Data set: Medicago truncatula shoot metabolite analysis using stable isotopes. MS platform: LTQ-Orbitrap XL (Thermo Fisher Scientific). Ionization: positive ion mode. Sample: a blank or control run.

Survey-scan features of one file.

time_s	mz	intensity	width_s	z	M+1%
2327	773.655	1.0e4	23	-	-
2327	292.206	1.0e4	40	-	-
2327	267.159	9.9e3	16	-	-
2330	361.277	2.3e4	120	-	-
2330	580.334	1.2e4	32	-	-
2330	788.606	1.1e4	21	-	-
2330	319.224	9.9e3	23	-	-
2332	425.215	3.2e4	340	-	-
2332	281.295	2.5e4	9	-	-
2332	494.297	2.2e4	378	-	-
2332	346.286	9.3e3	67	-	-
2334	311.222	2.5e4	397	-	-
2334	464.249	9.3e3	28	-	-
2337	241.180	1.0e4	19	-	-
2337	269.175	9.3e3	47	-	-
2339	374.218	1.4e4	127	-	-
2339	344.243	1.2e4	145	-	-
2339	343.173	1.2e4	42	-	-
2339	801.205	8.0e3	19	-	-
2341	756.628	1.3e4	28	-	-
2341	331.003	1.3e4	9	-	-
2341	731.487	1.0e4	42	-	-
2341	247.167	9.3e3	32	-	-
2341	393.292	9.0e3	42	-	-
2341	650.403	8.4e3	19	-	-
2344	369.225	2.6e4	230	-	-
2344	394.299	2.1e4	374	-	-
2344	768.566	1.6e4	106	-	-
2344	390.213	1.2e4	44	-	-
2344	357.152	1.1e4	28	-	-
2344	332.207	8.8e3	30	-	-
2346	520.341	2.0e4	222	-	-
2346	200.301	1.5e4	42	-	-
2346	513.268	1.3e4	210	-	-
2346	280.206	1.0e4	56	-	-
2348	353.157	1.2e4	190	-	-
2348	522.292	1.2e4	28	-	-
2348	388.233	1.0e4	16	-	-
2348	422.275	1.0e4	16	-	-
2348	139.018	9.7e3	51	-	-
2348	371.225	8.9e3	19	-	-
2351	383.204	1.5e4	84	-	-
2351	144.982	9.9e3	30	-	-
2351	121.101	9.2e3	25	-	-
2351	309.207	8.8e3	14	-	-
2351	495.257	8.4e3	18	-	-
2353	253.180	1.3e4	18	-	-
2353	220.629	1.3e4	49	-	-
2355	605.279	1.1e4	23	-	-
2355	387.199	1.1e4	44	-	-
2355	274.165	8.8e3	21	-	-
2357	105.042	1.2e4	76	-	-
2357	469.314	1.1e4	30	-	-
2357	622.380	1.0e4	41	-	-
2357	729.471	9.2e3	30	-	-
2360	506.297	1.4e4	513	-	-
2360	571.273	1.4e4	220	-	-
2360	415.259	1.4e4	25	-	-
2360	396.223	1.3e4	128	-	-
2360	600.324	1.2e4	14	-	-
2360	568.333	1.2e4	77	-	-
2360	634.380	1.0e4	83	-	-
2360	345.152	9.9e3	28	-	-
2362	338.342	1.3e4	81	-	-
2362	627.299	1.2e4	23	-	-
2362	469.242	1.1e4	18	-	-
2362	508.276	9.8e3	35	-	-
2362	213.149	8.7e3	16	-	-
2362	299.258	8.7e3	28	-	-
2364	272.222	1.4e4	19	-	-
2364	409.220	1.3e4	322	-	-
2364	325.202	1.0e4	23	-	-
2364	217.105	9.8e3	9	-	-
2364	536.307	9.6e3	19	-	-
2367	427.194	1.1e4	21	-	-
2367	490.302	1.0e4	12	-	-
2369	374.290	1.4e4	187	-	-
2369	855.501	1.0e4	14	-	-
2369	645.310	9.5e3	78	-	-
2369	285.170	7.9e3	21	-	-
2371	280.206	1.4e4	57	-	-
2371	377.292	1.2e4	73	-	-
2371	584.328	1.2e4	91	-	-
2371	427.213	1.0e4	67	-	-
2371	583.381	9.2e3	16	-	-
2371	188.608	8.6e3	46	-	-
2374	200.308	1.6e4	41	-	-
2374	800.582	1.4e4	34	-	-
2374	513.231	1.1e4	32	-	-
2376	619.361	1.8e4	177	-	-
2376	279.126	1.6e4	196	-	-
2376	731.487	1.2e4	21	-	-
2376	554.318	1.1e4	32	-	-
2376	717.436	1.1e4	39	-	-
2376	345.263	9.5e3	21	-	-
2376	505.390	7.9e3	18	-	-
2378	316.285	1.8e4	9	-	-
2378	327.217	1.2e4	64	-	-
2378	772.652	1.1e4	25	-	-
2378	309.207	1.0e4	18	-	-
2378	213.149	9.2e3	11	-	-
2378	475.215	8.0e3	14	-	-
2380	381.236	1.7e4	21	-	-
2380	589.351	1.2e4	41	-	-
2380	205.642	1.1e4	46	-	-
2380	569.294	1.1e4	20	-	-
2383	346.223	2.6e4	21	-	-
2383	269.211	2.0e4	344	-	-
2383	551.335	1.6e4	411	-	-
2383	299.240	1.3e4	64	-	-
2383	577.353	1.1e4	41	-	-
2383	548.307	9.0e3	34	-	-
2383	302.197	8.9e3	21	-	-
2385	179.107	2.9e4	18	-	-
2385	589.284	1.6e4	204	-	-
2385	351.178	1.5e4	67	-	-
2385	212.632	1.5e4	155	-	-
2385	343.248	1.2e4	48	-	-
2385	339.142	1.1e4	18	-	-
2385	613.320	1.0e4	32	-	-
2385	437.215	1.0e4	14	-	-
2385	393.292	9.4e3	14	-	-
2385	801.232	8.5e3	41	-	-
2387	492.281	2.8e4	27	-	-
2387	462.270	1.2e4	133	-	-
2387	378.249	9.9e3	14	-	-
2387	267.159	9.8e3	53	-	-
2387	356.234	9.7e3	20	-	-
2387	419.316	9.4e3	16	-	-
2387	291.196	9.1e3	25	-	-
2390	382.247	2.5e4	123	-	-
2390	228.626	1.3e4	32	-	-
2390	211.133	1.2e4	11	-	-
2390	379.228	1.2e4	32	-	-
2390	788.606	1.1e4	23	-	-
2390	427.230	1.0e4	27	-	-
2390	789.547	1.0e4	34	-	-
2390	321.240	9.7e3	25	-	-
2392	699.487	2.0e4	135	-	-
2392	418.244	2.0e4	617	-	-
2392	404.265	1.7e4	452	-	-
2392	464.286	1.6e4	195	-	-
2392	337.235	1.6e4	344	-	-
2392	367.209	1.3e4	46	-	-
2392	448.291	1.2e4	122	-	-
2392	362.254	1.1e4	60	-	-
2392	350.217	1.0e4	23	-	-
2392	534.328	9.9e3	66	-	-
2392	325.162	9.8e3	30	-	-
2392	329.232	8.9e3	18	-	-
2394	390.249	1.6e4	176	-	-
2394	253.216	1.6e4	310	-	-
2394	181.123	1.4e4	210	-	-
2394	490.302	1.3e4	74	-	-
2394	412.272	1.2e4	23	-	-
2394	332.207	1.1e4	16	-	-
2396	620.365	1.1e4	39	-	-
2396	541.299	9.6e3	25	-	-
2396	306.191	9.2e3	16	-	-
2396	536.307	8.6e3	23	-	-
2399	619.311	1.3e4	52	-	-
2399	587.333	1.3e4	211	-	-
2399	690.471	1.1e4	23	-	-
2399	855.501	1.1e4	43	-	-
2399	422.257	7.8e3	16	-	-
2399	782.592	7.7e3	16	-	-
2401	480.281	1.9e4	94	-	-
2401	112.018	1.6e4	23	-	-
2401	481.241	1.5e4	351	-	-
2401	213.639	1.3e4	32	-	-
2401	580.333	9.0e3	9	-	-
2401	508.312	8.8e3	20	-	-
2401	422.275	8.5e3	32	-	-
2403	712.490	1.6e4	211	-	-
2403	423.199	1.2e4	23	-	-
2403	387.199	1.0e4	68	-	-
2403	701.439	8.2e3	9	-	-
2405	460.291	1.0e4	21	-	-
2405	495.257	7.9e3	14	-	-
2408	399.254	2.7e4	324	-	-
2408	402.249	1.1e4	58	-	-
2408	100.112	1.1e4	41	-	-
2408	427.213	9.8e3	32	-	-
2408	422.239	9.7e3	23	-	-
2408	121.101	9.5e3	14	-	-
2408	357.152	8.7e3	18	-	-
2410	360.265	2.2e4	393	-	-
2410	217.105	1.2e4	81	-	-
2410	856.774	1.2e4	25	-	-
2410	520.312	1.1e4	18	-	-
2410	461.330	1.1e4	43	-	-
2412	123.081	3.2e4	900	-	-
2412	478.302	1.7e4	367	-	-
2412	629.315	1.4e4	181	-	-
2412	403.233	1.4e4	41	-	-
2412	319.225	1.1e4	77	-	-
2415	445.241	2.6e4	25	-	-
2415	265.216	1.6e4	362	-	-
2415	360.348	1.5e4	9	-	-
2415	439.194	1.1e4	23	-	-
2415	733.478	1.1e4	45	-	-
2415	423.260	1.1e4	16	-	-
2415	755.625	1.0e4	16	-	-
2417	144.077	1.3e4	114	-	-
2417	325.201	1.1e4	30	-	-
2417	590.354	1.1e4	57	-	-
2417	607.361	1.1e4	45	-	-
2417	613.320	1.0e4	38	-	-
2417	813.546	8.7e3	27	-	-
2419	383.204	1.2e4	121	-	-
2419	107.070	1.1e4	52	-	-
2419	188.642	8.4e3	23	-	-
2421	330.264	1.5e4	151	-	-
2421	333.204	1.4e4	90	-	-
2421	158.154	9.3e3	52	-	-
2424	374.290	1.2e4	43	-	-
2424	453.253	1.2e4	9	-	-
2424	622.380	1.2e4	34	-	-
2424	353.157	1.1e4	41	-	-
2424	271.154	9.1e3	11	-	-
2426	440.268	1.3e4	124	-	-
2426	453.210	1.2e4	56	-	-
2426	173.079	1.1e4	16	-	-
2426	501.268	9.3e3	27	-	-
2428	382.247	2.4e4	40	-	-
2428	512.250	1.8e4	16	-	-
2428	284.147	1.2e4	56	-	-
2428	357.152	9.9e3	29	-	-
2430	592.370	1.4e4	77	-	-
2430	458.279	1.3e4	16	-	-
2430	404.228	1.3e4	75	-	-
2430	801.244	8.8e3	38	-	-
2433	313.238	3.0e4	47	-	-
2433	335.219	2.8e4	82	-	-
2433	200.311	1.6e4	52	-	-
2433	524.307	1.1e4	139	-	-
2433	356.719	9.8e3	16	-	-
2433	257.211	9.6e3	16	-	-
2433	188.640	9.1e3	93	-	-
2435	873.481	1.6e4	386	-	-
2435	115.075	1.5e4	564	-	-
2435	513.268	1.3e4	150	-	-
2435	153.091	1.3e4	559	-	-
2435	663.337	1.2e4	36	-	-
2435	427.213	1.2e4	44	-	-
2435	810.602	1.0e4	13	-	-
2435	520.312	9.1e3	13	-	-
2435	569.294	8.1e3	16	-	-
2437	383.168	2.1e4	188	-	-
2437	262.159	1.1e4	31	-	-
2437	213.149	9.9e3	22	-	-
2437	688.491	9.7e3	25	-	-
2437	564.339	9.6e3	25	-	-
2439	299.240	1.2e4	54	-	-
2439	620.365	1.2e4	86	-	-
2439	772.652	1.1e4	56	-	-
2439	423.199	1.1e4	36	-	-
2439	377.292	9.7e3	29	-	-
2442	271.209	1.8e4	174	-	-
2442	647.326	1.1e4	42	-	-
2444	332.332	3.1e4	9	-	-
2444	768.566	1.8e4	34	-	-
2444	220.629	1.6e4	25	-	-
2444	129.128	1.5e4	9	-	-
2444	399.767	1.2e4	34	-	-
2444	522.292	1.0e4	40	-	-
2444	594.349	9.7e3	16	-	-
2446	119.014	1.4e4	27	-	-
2446	634.381	1.1e4	34	-	-
2446	346.286	1.1e4	45	-	-
2446	427.194	1.1e4	40	-	-
2446	513.231	1.1e4	69	-	-
2446	271.154	1.0e4	18	-	-
2446	329.196	9.7e3	25	-	-
2446	393.292	9.7e3	20	-	-
2446	247.167	7.9e3	16	-	-
2448	157.086	1.7e4	763	-	-
2448	571.273	1.5e4	130	-	-
2448	675.443	1.1e4	22	-	-
2448	876.561	1.0e4	18	-	-
2450	244.191	2.3e4	94	-	-
2450	758.548	1.9e4	33	-	-
2450	702.508	1.1e4	74	-	-
2450	228.627	1.1e4	65	-	-
2450	448.291	1.1e4	29	-	-
2450	125.071	1.0e4	16	-	-
2450	584.328	9.8e3	18	-	-
2453	399.395	2.7e4	11	-	-
2453	200.313	1.7e4	22	-	-
2453	587.333	1.3e4	168	-	-
2453	125.096	9.5e3	13	-	-
2453	801.253	8.6e3	27	-	-
2455	539.283	1.3e4	102	-	-
2455	107.967	1.3e4	40	-	-
2455	288.236	1.1e4	53	-	-
2455	816.650	9.4e3	40	-	-
2455	578.595	8.6e3	16	-	-
2457	409.755	1.4e4	36	-	-
2457	853.764	1.2e4	13	-	-
2457	534.328	1.2e4	36	-	-
2457	435.251	1.2e4	234	-	-
2457	536.307	1.1e4	11	-	-
2457	309.131	1.0e4	29	-	-
2459	235.133	2.8e4	16	-	-
2459	701.440	1.4e4	47	-	-
2459	782.593	1.0e4	16	-	-
2462	267.232	1.4e4	18	-	-
2462	298.246	1.2e4	18	-	-
2462	601.349	1.1e4	20	-	-
2464	155.047	2.1e4	13	-	-
2464	761.645	1.2e4	47	-	-
2464	613.320	1.1e4	20	-	-
2466	737.498	1.8e4	496	-	-
2466	788.606	1.3e4	87	-	-
2466	612.637	1.2e4	24	-	-
2466	733.478	1.0e4	13	-	-
2466	478.265	9.9e3	38	-	-
2466	469.314	7.9e3	13	-	-
2468	394.746	2.2e4	89	-	-
2468	608.365	1.2e4	99	-	-
2468	487.216	1.1e4	53	-	-
2468	607.361	1.1e4	44	-	-
2468	606.349	9.3e3	29	-	-
2468	188.609	8.9e3	152	-	-
2471	228.196	1.9e4	135	-	-
2471	461.275	1.2e4	33	-	-
2471	608.624	1.1e4	42	-	-
2471	622.380	1.1e4	24	-	-
2471	197.117	9.9e3	33	-	-
2471	526.287	9.8e3	13	-	-
2471	188.639	9.7e3	27	-	-
2471	611.634	9.3e3	11	-	-
2473	255.232	1.3e4	258	-	-
2473	220.629	1.1e4	13	-	-
2473	179.071	9.9e3	15	-	-
2475	910.530	1.3e4	109	-	-
2475	439.194	1.2e4	49	-	-
2475	403.233	1.2e4	108	-	-
2475	645.310	9.9e3	15	-	-
2475	539.283	9.8e3	15	-	-
2475	158.962	9.6e3	35	-	-
2475	501.268	9.4e3	22	-	-
2475	692.514	8.2e3	15	-	-
2475	250.210	8.2e3	15	-	-
2477	299.258	1.1e4	102	-	-
2477	409.755	9.7e3	28	-	-
2477	458.279	8.8e3	31	-	-
2477	329.233	8.6e3	18	-	-
2477	105.042	8.1e3	9	-	-
2479	527.247	1.3e4	91	-	-
2479	111.081	1.3e4	90	-	-
2479	320.207	1.2e4	20	-	-
2479	262.159	9.6e3	31	-	-
2481	323.147	1.2e4	48	-	-
2481	390.268	1.1e4	26	-	-
2481	460.291	9.7e3	31	-	-
2481	377.292	9.6e3	24	-	-
2481	801.265	9.5e3	34	-	-
2481	582.349	9.5e3	40	-	-
2484	270.683	1.4e4	18	-	-
2484	346.286	1.4e4	53	-	-
2484	771.574	9.9e3	15	-	-
2486	367.209	1.0e4	24	-	-
2488	552.339	1.7e4	439	-	-
2488	629.315	1.6e4	108	-	-
2488	343.248	1.2e4	52	-	-
2488	219.621	1.1e4	24	-	-
2488	754.622	1.1e4	13	-	-
2488	213.639	1.0e4	18	-	-
2488	217.105	9.8e3	30	-	-
2488	369.225	9.0e3	18	-	-
2488	211.133	8.7e3	13	-	-
2490	566.354	2.9e4	703	-	-
2490	410.239	1.4e4	204	-	-
2490	581.346	1.4e4	326	-	-
2490	171.102	1.2e4	74	-	-
2490	298.246	1.1e4	20	-	-
2490	526.287	1.0e4	15	-	-
2490	144.077	1.0e4	15	-	-
2490	188.646	8.9e3	46	-	-
2490	105.042	8.5e3	17	-	-
2492	319.225	1.5e4	73	-	-
2492	415.259	1.5e4	150	-	-
2492	357.152	1.3e4	28	-	-
2492	299.240	1.3e4	32	-	-
2492	127.039	1.1e4	32	-	-
2495	555.278	1.7e4	212	-	-
2495	324.202	1.6e4	355	-	-
2495	199.170	1.5e4	11	-	-
2495	179.071	1.3e4	13	-	-
2495	375.202	1.3e4	11	-	-
2495	713.477	1.2e4	17	-	-
2495	404.228	1.2e4	38	-	-
2497	787.480	1.5e4	235	-	-
2497	411.199	1.1e4	51	-	-
2497	725.438	1.1e4	44	-	-
2497	629.382	9.4e3	48	-	-
2499	590.354	1.1e4	54	-	-
2499	736.486	9.4e3	17	-	-
2501	332.280	2.0e4	194	-	-
